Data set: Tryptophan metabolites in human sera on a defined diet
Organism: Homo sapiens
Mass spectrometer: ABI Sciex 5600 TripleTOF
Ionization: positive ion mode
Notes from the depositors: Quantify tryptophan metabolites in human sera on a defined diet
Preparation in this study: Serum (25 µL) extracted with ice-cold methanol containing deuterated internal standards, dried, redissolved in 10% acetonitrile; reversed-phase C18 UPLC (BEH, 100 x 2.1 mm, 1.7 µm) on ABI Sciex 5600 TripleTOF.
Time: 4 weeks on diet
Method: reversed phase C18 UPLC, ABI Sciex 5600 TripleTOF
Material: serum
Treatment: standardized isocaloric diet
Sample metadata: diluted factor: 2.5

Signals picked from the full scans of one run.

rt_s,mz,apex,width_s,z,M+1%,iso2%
343,177.073,4.6e1,37,-,-,-
343,88.082,3.9e1,18,-,-,-
345,266.165,1.1e2,14,-,-,-
345,171.164,7.5e1,25,-,-,-
345,178.141,5.4e1,64,-,-,-
345,100.940,5.1e1,25,-,-,-
345,102.961,3.4e1,23,-,-,-
345,87.051,3.1e1,14,-,-,-
347,56.968,1.6e2,129,-,-,-
347,131.941,6.3e1,16,-,-,-
350,353.357,1.9e2,85,-,-,-
350,275.920,1.3e2,37,-,-,-
350,301.174,9.4e1,21,-,-,-
350,191.955,8.3e1,25,-,-,-
350,221.141,7.5e1,18,-,-,-
350,75.049,5.3e1,23,-,-,-
352,223.121,1.2e2,25,-,-,-
357,333.226,4.3e2,14,-,-,-
357,227.154,1.9e2,44,-,-,-
357,237.195,1.5e2,9,-,-,-
357,146.074,1.4e2,21,-,-,-
359,197.099,4.8e2,16,-,-,-
359,157.101,4.2e2,9,-,-,-
359,111.090,2.4e2,18,-,-,-
359,185.135,1.3e2,14,-,-,-
359,105.078,9.7e1,18,-,-,-
359,257.276,5.1e1,14,-,-,-
361,279.189,1.0e2,14,-,-,-
361,384.344,8.0e1,14,-,-,-
364,212.148,6.6e2,9,-,-,-
364,141.105,2.4e2,12,-,-,-
364,241.278,1.8e2,34,-,-,-
364,119.096,1.8e2,18,-,-,-
364,97.072,1.5e2,32,-,-,-
364,347.206,1.3e2,16,-,-,-
364,132.077,1.3e2,110,-,-,-
364,225.138,1.1e2,28,-,-,-
364,137.071,7.2e1,16,-,-,-
364,354.360,6.7e1,18,-,-,-
364,339.306,6.1e1,28,-,-,-
